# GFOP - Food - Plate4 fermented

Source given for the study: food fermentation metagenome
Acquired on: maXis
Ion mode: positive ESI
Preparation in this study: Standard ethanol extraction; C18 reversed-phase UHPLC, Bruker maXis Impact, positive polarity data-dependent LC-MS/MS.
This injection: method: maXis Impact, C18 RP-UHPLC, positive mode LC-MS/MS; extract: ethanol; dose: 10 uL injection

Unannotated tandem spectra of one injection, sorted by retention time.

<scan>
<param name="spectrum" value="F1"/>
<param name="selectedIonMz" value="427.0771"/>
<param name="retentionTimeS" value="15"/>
<peak_mz>170.9972 189.0071 201.0066 203.0506 219.0198 237.0281 244.0805 245.0830 247.0593 261.0301 279.0391 280.0440 296.0682 365.1046</peak_mz>
<intensity>13.65 12.66 8.19 9.01 17.42 11.67 78.86 8.58 50.73 32.30 100.00 11.97 8.06 8.37</intensity>
</scan>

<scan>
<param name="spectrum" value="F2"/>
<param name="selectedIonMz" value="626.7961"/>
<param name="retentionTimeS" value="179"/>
<peak_mz>175.1145 267.9418 289.9475 385.2565 393.9714 476.9959 477.9940 478.9944 479.9986 541.0068 542.0096 623.0308 624.0325 625.0413</peak_mz>
<intensity>2.80 2.42 3.19 5.16 5.10 5.61 4.08 2.96 2.68 8.12 4.43 39.06 100.00 10.55</intensity>
</scan>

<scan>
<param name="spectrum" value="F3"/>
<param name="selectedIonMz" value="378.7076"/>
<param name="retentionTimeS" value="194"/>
<peak_mz>70.0666 110.0717 120.0827 129.1022 166.0614 172.0891 200.0800 216.0765 226.1220 243.0884 244.0906 263.1395 359.1378 377.1461</peak_mz>
<intensity>6.40 41.14 15.28 35.08 9.82 13.29 8.77 6.56 8.00 100.00 15.06 32.76 9.38 52.93</intensity>
</scan>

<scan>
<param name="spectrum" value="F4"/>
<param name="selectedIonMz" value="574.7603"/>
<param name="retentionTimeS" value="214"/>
<peak_mz>86.0969 147.1118 173.1278 201.1235 226.0808 226.1158 237.1210 310.1762 339.7040 355.1593 459.7410 460.2411 547.3005 564.3235</peak_mz>
<intensity>16.55 13.79 100.00 25.54 9.45 8.88 8.58 11.72 9.00 9.11 10.55 11.22 8.43 13.15</intensity>
</scan>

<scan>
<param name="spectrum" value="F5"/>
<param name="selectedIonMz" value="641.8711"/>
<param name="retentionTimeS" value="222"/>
<peak_mz>130.0489 147.0749 173.1288 201.1219 216.0994 216.1376 227.1046 244.1296 245.1335 303.1329 416.2144 440.2511 503.2460 631.3439</peak_mz>
<intensity>3.13 20.72 12.65 4.35 6.52 3.64 4.84 100.00 10.52 2.84 2.60 4.89 4.97 2.50</intensity>
</scan>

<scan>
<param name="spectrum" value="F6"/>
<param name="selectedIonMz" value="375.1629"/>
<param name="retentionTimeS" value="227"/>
<peak_mz>120.0828 136.0749 228.0878 229.0938 243.0813 244.0950 245.1031 257.1047 282.0945 300.1021 360.1200 375.1625</peak_mz>
<intensity>5.06 18.73 8.34 12.15 6.37 12.74 5.58 9.86 7.42 11.24 20.43 100.00</intensity>
</scan>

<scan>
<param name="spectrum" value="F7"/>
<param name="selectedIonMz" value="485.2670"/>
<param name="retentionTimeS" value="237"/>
<peak_mz>86.0978 130.0515 148.0611 155.0829 183.1136 211.1074 228.1352 247.1297 256.1269 284.1246 285.1296 369.2143 383.1910 397.2088</peak_mz>
<intensity>17.20 16.28 34.25 48.24 15.23 10.70 49.39 11.95 18.92 100.00 15.47 17.70 11.51 28.56</intensity>
</scan>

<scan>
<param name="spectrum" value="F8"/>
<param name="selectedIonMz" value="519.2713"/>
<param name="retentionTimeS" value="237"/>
<peak_mz>86.0982 142.0857 156.1026 175.1201 185.1676 192.1039 201.1232 202.1268 229.1190 259.1086 271.1829 288.1989 387.2733 500.3532</peak_mz>
<intensity>21.13 6.72 18.07 26.42 15.98 11.94 100.00 9.98 6.79 10.11 9.78 11.55 18.33 18.92</intensity>
</scan>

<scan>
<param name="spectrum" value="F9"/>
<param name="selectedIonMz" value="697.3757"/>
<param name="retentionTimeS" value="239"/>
<peak_mz>86.0977 175.1197 201.1244 229.1192 477.7878 491.7884 534.3338 534.8325 590.8719 628.4126 648.3879 648.8878 649.3906 697.3759</peak_mz>
<intensity>16.82 18.68 49.10 20.69 15.30 20.54 20.91 14.99 19.26 18.63 100.00 84.28 38.23 81.84</intensity>
</scan>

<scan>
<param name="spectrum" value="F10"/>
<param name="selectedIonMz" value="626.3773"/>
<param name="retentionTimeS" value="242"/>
<peak_mz>129.1029 230.1500 233.1296 256.1649 261.1242 329.2198 369.2498 442.3056 478.9923 541.0085 622.0294 623.0320 624.0324 626.3763</peak_mz>
<intensity>29.08 19.46 5.41 6.24 4.59 21.28 5.72 4.91 4.32 8.25 4.97 100.00 27.59 5.95</intensity>
</scan>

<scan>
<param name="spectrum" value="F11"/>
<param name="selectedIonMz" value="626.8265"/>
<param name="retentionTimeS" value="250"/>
<peak_mz>204.1348 216.1232 217.1310 221.1285 227.1019 234.1348 269.1507 326.1708 351.2026 584.8020 585.3082 623.0309 624.0341 625.0367</peak_mz>
<intensity>18.08 30.74 26.20 25.10 24.39 17.46 26.95 26.54 21.36 22.36 20.07 38.40 100.00 18.71</intensity>
</scan>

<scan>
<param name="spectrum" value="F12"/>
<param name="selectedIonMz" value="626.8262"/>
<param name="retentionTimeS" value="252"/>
<peak_mz>129.1028 198.1139 216.1238 217.1336 221.1289 261.1224 269.1481 279.1375 326.1701 541.0086 584.8051 623.0305 624.0338 625.0384</peak_mz>
<intensity>20.40 8.20 15.03 18.85 9.86 7.55 13.33 11.93 10.57 9.97 8.34 40.33 100.00 9.29</intensity>
</scan>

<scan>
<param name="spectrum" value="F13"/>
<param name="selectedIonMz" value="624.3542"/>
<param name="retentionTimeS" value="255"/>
<peak_mz>477.9888 540.0063 558.0173 622.0288</peak_mz>
<intensity>3.55 10.97 3.79 100.00</intensity>
</scan>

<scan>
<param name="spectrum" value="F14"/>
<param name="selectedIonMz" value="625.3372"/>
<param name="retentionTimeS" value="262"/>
<peak_mz>393.9711 455.9900 475.9932 477.9888 540.0063 541.0090 558.0154 622.0297 623.0322</peak_mz>
<intensity>2.44 2.20 2.77 4.13 10.53 2.02 4.54 100.00 26.00</intensity>
</scan>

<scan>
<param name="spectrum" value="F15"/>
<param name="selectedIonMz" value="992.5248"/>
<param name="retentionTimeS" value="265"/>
<peak_mz>129.1023 185.1288 187.1079 315.2036 357.1528 424.1866 526.2986 623.3219 637.3298 801.4291 809.4217 883.4321 914.5076 992.5220</peak_mz>
<intensity>37.57 33.86 75.63 43.14 31.47 30.76 29.37 50.88 28.91 35.40 46.29 33.40 44.19 100.00</intensity>
</scan>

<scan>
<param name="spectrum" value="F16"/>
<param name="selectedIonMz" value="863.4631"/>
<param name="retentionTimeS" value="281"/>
<peak_mz>130.0519 136.0765 147.0770 173.1322 201.1237 244.1302 245.1312 281.1229 300.1903 337.2245 365.2151 366.2206 609.3440 655.3373</peak_mz>
<intensity>3.34 3.36 13.26 3.50 7.51 100.00 13.18 3.25 9.64 4.65 8.73 3.36 5.66 4.57</intensity>
</scan>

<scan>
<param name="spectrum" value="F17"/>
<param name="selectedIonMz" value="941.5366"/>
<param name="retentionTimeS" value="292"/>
<peak_mz>136.0761 169.1324 181.0980 231.1711 292.1298 421.1716 422.1770 441.3084 730.3768 730.9495 731.4524 825.9520 826.4583 941.5364</peak_mz>
<intensity>54.20 16.37 29.17 20.79 72.90 71.39 25.51 34.59 22.30 22.85 22.46 19.51 17.32 100.00</intensity>
</scan>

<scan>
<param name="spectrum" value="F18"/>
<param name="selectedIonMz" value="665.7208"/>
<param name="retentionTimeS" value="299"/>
<peak_mz>86.0979 101.0699 118.0860 136.0772 169.1389 231.1696 249.1599 258.1041 277.1585 405.2166 534.2516 540.0046 622.0292 623.0314</peak_mz>
<intensity>4.49 4.97 3.43 12.85 2.71 6.07 10.39 6.96 3.46 4.56 4.28 4.90 100.00 14.16</intensity>
</scan>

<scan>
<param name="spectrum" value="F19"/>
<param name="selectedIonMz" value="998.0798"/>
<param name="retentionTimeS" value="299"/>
<peak_mz>86.0985 136.0759 197.1304 203.1045 217.1189 231.0980 249.1601 258.1106 314.1718 340.1584 342.1843 405.2159 534.2571 998.0768</peak_mz>
<intensity>19.87 18.49 16.04 27.00 19.06 32.13 17.63 23.11 100.00 16.24 19.10 26.86 29.57 42.63</intensity>
</scan>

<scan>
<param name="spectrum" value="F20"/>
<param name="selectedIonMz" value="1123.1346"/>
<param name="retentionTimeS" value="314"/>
<peak_mz>120.0810 136.0763 169.1343 197.1296 213.1603 231.1707 310.2139 421.1733 441.3077 730.9533 731.4555 830.7960 1008.5444 1008.8779</peak_mz>
<intensity>60.40 61.33 88.23 80.91 68.21 71.78 85.74 69.38 96.00 100.00 95.36 61.04 81.05 65.38</intensity>
</scan>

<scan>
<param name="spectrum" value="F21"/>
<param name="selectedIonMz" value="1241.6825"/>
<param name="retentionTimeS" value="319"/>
<peak_mz>441.3076 649.3231 730.9509 731.4545 734.3719 807.9094 864.4514 864.9510 920.9924 921.4954 1131.0728 1131.5739 1151.6904 1241.6825</peak_mz>
<intensity>93.51 73.58 87.11 73.68 77.54 72.75 96.63 78.12 69.19 66.89 83.74 91.80 92.97 100.00</intensity>
</scan>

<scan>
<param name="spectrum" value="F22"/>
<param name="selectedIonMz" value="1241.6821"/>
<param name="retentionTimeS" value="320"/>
<peak_mz>441.3076 649.3227 730.9534 731.4537 734.3732 807.9116 864.4520 864.9534 1131.0743 1131.5773 1132.0758 1151.6893 1152.6904 1241.6824</peak_mz>
<intensity>100.00 73.29 82.57 59.23 55.27 58.64 78.61 72.02 69.14 72.27 63.72 82.76 61.08 55.37</intensity>
</scan>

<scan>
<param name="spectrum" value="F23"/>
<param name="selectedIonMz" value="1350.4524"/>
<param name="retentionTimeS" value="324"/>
<peak_mz>187.1441 211.1449 231.1700 441.3083 730.9545 731.4521 731.9568 1013.8681 1014.2014 1014.5293 1014.8705 1094.6658 1151.6910 1152.6976</peak_mz>
<intensity>35.47 38.55 52.39 67.19 100.00 67.63 39.26 49.44 68.36 54.79 33.96 43.85 89.55 45.80</intensity>
</scan>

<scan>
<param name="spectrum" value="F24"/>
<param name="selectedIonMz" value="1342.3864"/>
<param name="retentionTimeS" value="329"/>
<peak_mz>227.1031 326.1729 455.2671 463.2543 475.2228 476.2234 583.3240 584.3256 603.2766 638.3491 1032.6090 1033.6183 1057.5413 1058.5392</peak_mz>
<intensity>30.64 39.21 13.43 12.30 100.00 23.96 63.23 18.21 11.54 28.12 19.03 14.47 41.33 23.03</intensity>
</scan>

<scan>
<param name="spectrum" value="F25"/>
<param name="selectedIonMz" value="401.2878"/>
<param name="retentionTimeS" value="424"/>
<peak_mz>133.0657 401.2879</peak_mz>
<intensity>10.17 100.00</intensity>
</scan>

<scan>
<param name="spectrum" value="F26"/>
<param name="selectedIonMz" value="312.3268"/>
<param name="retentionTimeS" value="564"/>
<peak_mz>88.0767 312.3269</peak_mz>
<intensity>13.27 100.00</intensity>
</scan>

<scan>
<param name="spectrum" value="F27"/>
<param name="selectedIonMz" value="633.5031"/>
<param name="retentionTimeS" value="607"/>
<peak_mz>155.1471 355.2856 365.1102 377.2675 383.3231 411.3350 439.3772 440.3931 461.3575 467.4067 633.5083</peak_mz>
<intensity>5.51 8.20 20.54 4.89 4.13 5.35 4.59 4.69 3.92 6.57 100.00</intensity>
</scan>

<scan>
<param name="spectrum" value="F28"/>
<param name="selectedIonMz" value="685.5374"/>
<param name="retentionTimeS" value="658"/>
<peak_mz>381.2940 383.3134 403.2854 409.3278 575.4985 576.5076 682.7868 683.4489 683.9783 685.5361</peak_mz>
<intensity>4.76 5.81 5.29 7.14 5.52 5.11 6.68 14.81 9.75 100.00</intensity>
</scan>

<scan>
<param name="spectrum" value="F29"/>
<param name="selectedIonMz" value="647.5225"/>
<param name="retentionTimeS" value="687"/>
<peak_mz>383.3152 384.3147 391.2791 537.4905 644.1031 645.5378 647.5182</peak_mz>
<intensity>11.80 12.87 15.25 16.31 10.35 33.30 100.00</intensity>
</scan>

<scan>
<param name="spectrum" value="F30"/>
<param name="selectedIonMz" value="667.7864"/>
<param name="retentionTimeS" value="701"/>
<peak_mz>365.1069 429.7851 652.1097 665.5231 667.7876</peak_mz>
<intensity>8.68 5.20 4.95 6.62 100.00</intensity>
</scan>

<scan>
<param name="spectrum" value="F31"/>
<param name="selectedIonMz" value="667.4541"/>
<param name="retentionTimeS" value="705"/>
<peak_mz>365.1029 664.4624 667.4532</peak_mz>
<intensity>20.17 9.87 100.00</intensity>
</scan>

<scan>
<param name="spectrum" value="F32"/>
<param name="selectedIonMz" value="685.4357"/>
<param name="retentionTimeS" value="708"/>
<peak_mz>685.4349</peak_mz>
<intensity>100.00</intensity>
</scan>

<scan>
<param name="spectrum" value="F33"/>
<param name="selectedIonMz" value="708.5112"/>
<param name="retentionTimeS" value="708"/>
<peak_mz>365.1091 439.2043 495.2662 496.2704 497.2790 551.3287 552.3325 553.3381 607.3909 608.3940 609.3946 663.4537 664.4522 665.4570</peak_mz>
<intensity>7.87 9.41 48.49 13.77 5.50 81.45 37.26 7.29 100.00 46.00 5.79 94.82 49.68 10.76</intensity>
</scan>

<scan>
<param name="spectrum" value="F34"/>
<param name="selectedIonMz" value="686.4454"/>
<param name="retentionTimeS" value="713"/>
<peak_mz>134.9976 452.2744 670.7911 671.4592 683.4336 686.4474</peak_mz>
<intensity>5.13 9.46 10.45 7.17 6.12 100.00</intensity>
</scan>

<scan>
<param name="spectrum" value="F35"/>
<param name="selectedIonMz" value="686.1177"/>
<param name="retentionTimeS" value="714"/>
<peak_mz>670.7799 671.4536 683.4357 686.1141</peak_mz>
<intensity>10.09 7.69 16.05 100.00</intensity>
</scan>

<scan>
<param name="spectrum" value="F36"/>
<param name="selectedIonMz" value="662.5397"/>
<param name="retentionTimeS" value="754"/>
<peak_mz>383.3184 384.3172 405.2968 551.5104 552.5221 573.4839 662.5413</peak_mz>
<intensity>56.00 13.62 22.58 23.83 10.21 15.25 100.00</intensity>
</scan>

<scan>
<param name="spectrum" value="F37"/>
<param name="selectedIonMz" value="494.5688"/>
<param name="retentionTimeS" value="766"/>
<peak_mz>492.5484 494.5660</peak_mz>
<intensity>11.49 100.00</intensity>
</scan>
